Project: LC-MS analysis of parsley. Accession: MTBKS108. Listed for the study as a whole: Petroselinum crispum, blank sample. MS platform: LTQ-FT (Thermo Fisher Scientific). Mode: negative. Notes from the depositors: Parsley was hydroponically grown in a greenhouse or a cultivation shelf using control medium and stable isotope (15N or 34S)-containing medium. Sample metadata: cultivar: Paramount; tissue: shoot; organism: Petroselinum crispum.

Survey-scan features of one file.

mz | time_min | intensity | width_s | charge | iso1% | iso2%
429.1394 | 44.83 | 1.6e4 | 22 | - | - | -
723.1419 | 44.83 | 1.6e4 | 19 | - | - | -
767.3608 | 44.83 | 1.3e4 | 26 | - | - | -
597.2303 | 44.83 | 1.1e4 | 26 | - | - | -
816.2071 | 44.88 | 1.3e5 | 19 | - | - | -
631.2290 | 44.88 | 9.7e4 | 15 | - | - | -
841.4047 | 44.88 | 8.8e4 | 30 | 1 | 38 | -
737.1881 | 44.88 | 7.4e4 | 15 | 1 | 33 | -
369.1193 | 44.88 | 5.1e4 | 22 | - | - | -
1203.3756 | 44.88 | 4.3e4 | 19 | - | - | -
429.1768 | 44.88 | 3.9e4 | 26 | - | - | -
211.0615 | 44.88 | 3.4e4 | 18 | - | - | -
481.2290 | 44.88 | 3.2e4 | 26 | - | - | -
453.1977 | 44.88 | 2.1e4 | 61 | - | - | -
311.0979 | 44.88 | 1.3e4 | 14 | - | - | -
559.1667 | 44.96 | 1.2e5 | 30 | 1 | 26 | -
943.4027 | 44.96 | 1.1e5 | 34 | 1 | 35 | -
729.3914 | 44.96 | 4.8e4 | 37 | 1 | 33 | -
413.1096 | 44.96 | 2.5e4 | 19 | - | - | -
919.4279 | 45.03 | 1.2e5 | 25 | - | - | -
464.1886 | 45.03 | 7.0e4 | 17 | 1 | 27 | -
566.2458 | 45.03 | 6.9e4 | 18 | - | - | -
539.2271 | 45.03 | 5.7e4 | 18 | - | - | -
477.1978 | 45.03 | 5.5e4 | 34 | - | - | -
597.3140 | 45.03 | 3.3e4 | 13 | - | - | -
1051.4717 | 45.03 | 3.1e4 | 17 | - | - | -
413.1469 | 45.03 | 2.5e4 | 22 | - | - | -
915.3798 | 45.03 | 2.2e4 | 18 | - | - | -
728.3182 | 45.03 | 2.1e4 | 19 | - | - | -
761.2448 | 45.03 | 1.9e4 | 17 | - | - | -
565.2515 | 45.03 | 1.8e4 | 18 | - | - | -
466.2701 | 45.03 | 1.4e4 | 17 | - | - | -
371.0979 | 45.03 | 1.0e4 | 20 | - | - | -
977.4542 | 45.09 | 7.8e4 | 22 | - | - | -
875.3586 | 45.09 | 3.8e4 | 22 | - | - | -
531.1724 | 45.09 | 2.0e4 | 18 | - | - | -
595.2977 | 45.09 | 1.7e4 | 37 | - | - | -
613.1713 | 45.09 | 1.6e4 | 27 | - | - | -
733.2194 | 45.16 | 1.4e5 | 18 | - | - | -
665.3465 | 45.16 | 1.2e5 | 18 | - | - | -
415.1607 | 45.16 | 9.8e4 | 22 | 1 | 20 | -
585.1824 | 45.16 | 7.3e4 | 18 | - | - | -
669.2392 | 45.16 | 7.3e4 | 18 | - | - | -
767.2049 | 45.16 | 7.1e4 | 36 | 1 | 35 | -
769.3857 | 45.16 | 6.3e4 | 44 | - | - | -
975.4631 | 45.16 | 6.2e4 | 27 | - | - | -
833.3428 | 45.16 | 3.6e4 | 18 | - | - | -
329.1605 | 45.16 | 2.9e4 | 30 | - | - | -
575.2767 | 45.16 | 1.5e4 | 25 | - | - | -
191.0564 | 45.16 | 1.4e4 | 48 | - | - | -
655.2605 | 45.26 | 4.5e4 | 18 | - | - | -
843.4199 | 45.26 | 4.1e4 | 61 | 1 | 37 | -
771.3961 | 45.26 | 3.3e4 | 34 | - | - | -
593.1995 | 45.26 | 2.7e4 | 42 | - | - | -
677.2709 | 45.26 | 2.6e4 | 22 | - | - | -
583.2338 | 45.26 | 2.1e4 | 18 | - | - | -
772.4101 | 45.26 | 1.5e4 | 30 | - | - | -
635.1261 | 45.33 | 1.2e5 | 22 | - | - | -
485.1666 | 45.33 | 8.0e4 | 19 | - | - | -
697.1620 | 45.33 | 6.5e4 | 28 | - | - | -
611.1607 | 45.33 | 4.7e4 | 25 | - | - | -
737.2368 | 45.33 | 4.2e4 | 19 | - | - | -
489.1978 | 45.33 | 2.0e4 | 69 | - | - | -
567.1706 | 45.39 | 1.1e5 | 16 | - | - | -
763.2656 | 45.39 | 7.6e4 | 19 | - | - | -
593.2826 | 45.39 | 5.2e4 | 42 | 1 | 36 | -
1093.3356 | 45.39 | 3.7e4 | 16 | - | - | -
493.2277 | 45.39 | 2.7e4 | 15 | - | - | -
293.0881 | 45.39 | 2.3e4 | 27 | - | - | -
654.1577 | 45.39 | 2.3e4 | 16 | - | - | -
537.3293 | 45.39 | 1.2e4 | 26 | - | - | -
465.2708 | 45.47 | 1.1e5 | 18 | - | - | -
515.1776 | 45.47 | 9.6e4 | 19 | - | - | -
561.1816 | 45.47 | 5.9e4 | 15 | - | - | -
919.3424 | 45.47 | 3.7e4 | 21 | - | - | -
497.1668 | 45.47 | 3.0e4 | 25 | - | - | -
565.3253 | 45.47 | 2.5e4 | 19 | - | - | -
461.2398 | 45.47 | 2.5e4 | 22 | - | - | -
345.1560 | 45.53 | 1.1e5 | 21 | - | - | -
465.1998 | 45.53 | 5.7e4 | 14 | - | - | -
1243.3506 | 45.53 | 4.6e4 | 16 | - | - | -
683.2149 | 45.53 | 3.5e4 | 12 | - | - | -
327.1459 | 45.53 | 3.5e4 | 16 | - | - | -
1127.3122 | 45.58 | 9.1e4 | 16 | 1 | 46 | -
659.1825 | 45.58 | 6.8e4 | 11 | - | - | -
589.2512 | 45.58 | 5.4e4 | 16 | - | - | -
477.1642 | 45.58 | 5.0e4 | 12 | - | - | -
828.2747 | 45.58 | 4.0e4 | 23 | - | - | -
617.1678 | 45.58 | 3.7e4 | 27 | - | - | -
633.2400 | 45.62 | 1.3e5 | 19 | - | - | -
1223.2928 | 45.62 | 1.1e5 | 13 | 1 | 72 | -
705.1896 | 45.62 | 1.1e5 | 18 | - | - | -
1071.2820 | 45.62 | 1.0e5 | 13 | - | - | -
1129.3315 | 45.62 | 8.4e4 | 13 | - | - | -
849.3450 | 45.62 | 5.9e4 | 24 | - | - | -
1045.3412 | 45.67 | 1.2e5 | 13 | 1 | 52 | -
651.1578 | 45.67 | 7.8e4 | 24 | - | - | -
1087.3143 | 45.67 | 4.1e4 | 13 | - | - | -
1235.2921 | 45.71 | 1.4e5 | 13 | 1 | 54 | -
621.1464 | 45.71 | 1.2e5 | 13 | - | - | -
1166.2899 | 45.71 | 1.2e5 | 10 | - | - | -
1371.4416 | 45.71 | 1.0e5 | 10 | 1 | 79 | -
1175.3259 | 45.71 | 9.2e4 | 13 | - | - | -
1282.3321 | 45.71 | 7.2e4 | 10 | - | - | -
469.2016 | 45.71 | 4.3e4 | 16 | - | - | -
176.2524 | 45.71 | 3.8e4 | 16 | - | - | -
881.5925 | 45.71 | 3.4e4 | 13 | - | - | -
935.1464 | 45.71 | 2.4e4 | 10 | - | - | -
1021.4783 | 45.71 | 2.0e4 | 16 | - | - | -
759.2075 | 45.74 | 7.8e4 | 10 | 1 | 37 | -
373.1871 | 45.74 | 6.3e4 | 19 | - | - | -
407.1344 | 45.74 | 4.0e4 | 16 | - | - | -
163.0403 | 45.74 | 3.2e4 | 18 | - | - | -
367.1436 | 45.74 | 1.1e4 | 25 | - | - | -
933.3532 | 45.79 | 8.7e4 | 10 | - | - | -
875.3210 | 45.79 | 8.7e4 | 16 | - | - | -
469.0648 | 45.79 | 3.5e4 | 19 | - | - | -
469.0332 | 45.79 | 2.9e4 | 19 | - | - | -
419.1896 | 45.79 | 2.5e4 | 11 | - | - | -
881.7462 | 45.79 | 2.1e4 | 10 | - | - | -
1363.8659 | 45.89 | 1.4e5 | 9 | - | - | -
549.2554 | 45.89 | 1.1e5 | 14 | - | - | -
503.2495 | 45.89 | 3.4e4 | 11 | - | - | -
1316.3272 | 45.98 | 5.6e4 | 18 | - | - | -
845.4362 | 45.98 | 3.9e4 | 30 | - | - | -
562.9929 | 45.98 | 1.2e4 | 37 | - | - | -
1130.3025 | 46.03 | 1.2e5 | 24 | 1 | 22 | -
627.1342 | 46.03 | 1.0e5 | 27 | - | - | -
599.1182 | 46.03 | 7.7e4 | 30 | - | - | -
626.1368 | 46.03 | 7.6e4 | 30 | - | - | -
605.1873 | 46.03 | 6.5e4 | 17 | - | - | -
1169.3326 | 46.03 | 5.9e4 | 18 | 1 | 70 | -
389.1702 | 46.03 | 1.4e4 | 15 | - | - | -
1130.2964 | 46.08 | 1.4e5 | 30 | 1 | 20 | -
1061.2942 | 46.08 | 6.1e4 | 24 | 2 | 98 | -
345.1558 | 46.08 | 5.6e4 | 15 | - | - | -
432.1601 | 46.08 | 3.3e4 | 14 | - | - | -
434.1746 | 46.08 | 2.5e4 | 12 | - | - | -
770.6976 | 46.08 | 2.1e4 | 24 | - | - | -
1343.3652 | 46.12 | 5.7e4 | 15 | 2 | 172 | -
931.2438 | 46.12 | 3.4e4 | 18 | - | - | -
563.0366 | 46.12 | 2.0e4 | 24 | - | - | -
563.2368 | 46.12 | 2.0e4 | 18 | - | - | -
899.2829 | 46.18 | 7.1e4 | 21 | 1 | 58 | -
567.3390 | 46.18 | 5.6e4 | 15 | - | - | -
911.2458 | 46.18 | 5.3e4 | 15 | - | - | -
868.2145 | 46.18 | 4.9e4 | 27 | 2 | 76 | -
1233.3710 | 46.18 | 3.9e4 | 18 | - | - | -
1163.2571 | 46.18 | 3.0e4 | 24 | - | - | -
347.1034 | 46.18 | 2.8e4 | 13 | - | - | -
562.9318 | 46.18 | 1.1e4 | 40 | - | - | -
269.0459 | 46.24 | 9.1e4 | 36 | - | - | -
181.0720 | 46.24 | 4.9e4 | 229 | - | - | -
511.2386 | 46.24 | 4.9e4 | 13 | - | - | -
975.4750 | 46.24 | 3.6e4 | 15 | - | - | -
415.1981 | 46.24 | 3.6e4 | 18 | - | - | -
564.0489 | 46.24 | 1.4e4 | 18 | - | - | -
1171.3361 | 46.28 | 4.9e4 | 12 | - | - | -
713.2591 | 46.28 | 3.8e4 | 15 | - | - | -
563.0249 | 46.28 | 2.0e4 | 21 | - | - | -
112.6303 | 46.28 | 1.7e4 | 15 | - | - | -
930.4411 | 46.28 | 1.6e4 | 22 | - | - | -
695.3496 | 46.33 | 1.1e5 | 25 | 1 | 32 | -
1053.3339 | 46.33 | 9.4e4 | 22 | 1 | 48 | -
1059.2815 | 46.33 | 7.7e4 | 12 | 2 | 91 | -
839.2218 | 46.33 | 6.5e4 | 18 | - | - | -
831.2912 | 46.33 | 6.0e4 | 12 | - | - | -
679.1559 | 46.33 | 4.4e4 | 18 | - | - | -
1341.3414 | 46.33 | 4.3e4 | 12 | - | - | -
563.2192 | 46.33 | 2.7e4 | 12 | - | - | -
429.2139 | 46.33 | 1.7e4 | 12 | - | - | -
563.3147 | 46.33 | 1.5e4 | 27 | - | - | -
981.3236 | 46.38 | 1.1e5 | 45 | 1 | 51 | -
781.1832 | 46.38 | 1.1e5 | 22 | 1 | 33 | -
677.3412 | 46.38 | 1.0e5 | 16 | - | - | -
1037.3515 | 46.38 | 7.6e4 | 25 | 1 | 53 | -
341.1243 | 46.38 | 7.5e4 | 15 | - | - | -
979.3084 | 46.38 | 5.8e4 | 28 | 1 | 52 | -
607.2033 | 46.38 | 5.0e4 | 19 | 1 | 45 | -
461.2366 | 46.38 | 1.8e4 | 31 | - | - | -
179.0716 | 46.44 | 1.2e5 | 22 | - | - | -
429.1404 | 46.44 | 1.1e5 | 19 | 1 | 22 | -
769.3853 | 46.44 | 9.1e4 | 45 | 1 | 40 | -
801.2053 | 46.44 | 4.7e4 | 13 | - | - | -
615.1924 | 46.44 | 3.1e4 | 28 | - | - | -
413.1453 | 46.44 | 1.8e4 | 28 | - | - | -
465.2704 | 46.49 | 9.0e4 | 19 | - | - | -
443.1923 | 46.49 | 8.4e4 | 13 | - | - | -
881.2360 | 46.49 | 7.4e4 | 10 | - | - | -
860.2085 | 46.49 | 5.4e4 | 24 | 2 | 102 | -
1142.7947 | 46.49 | 5.2e4 | 13 | - | - | -
373.1874 | 46.49 | 5.0e4 | 19 | - | - | -
767.2203 | 46.49 | 4.0e4 | 13 | - | - | -
711.3442 | 46.49 | 1.6e4 | 22 | - | - | -
1105.4729 | 46.49 | 1.6e4 | 16 | - | - | -
697.2682 | 46.55 | 7.8e4 | 22 | 1 | 29 | -
767.3680 | 46.55 | 7.0e4 | 22 | 1 | 34 | -
875.2253 | 46.55 | 5.9e4 | 15 | 1 | 29 | -
503.2525 | 46.55 | 4.5e4 | 25 | - | - | -
1059.4504 | 46.55 | 2.2e4 | 12 | - | - | -
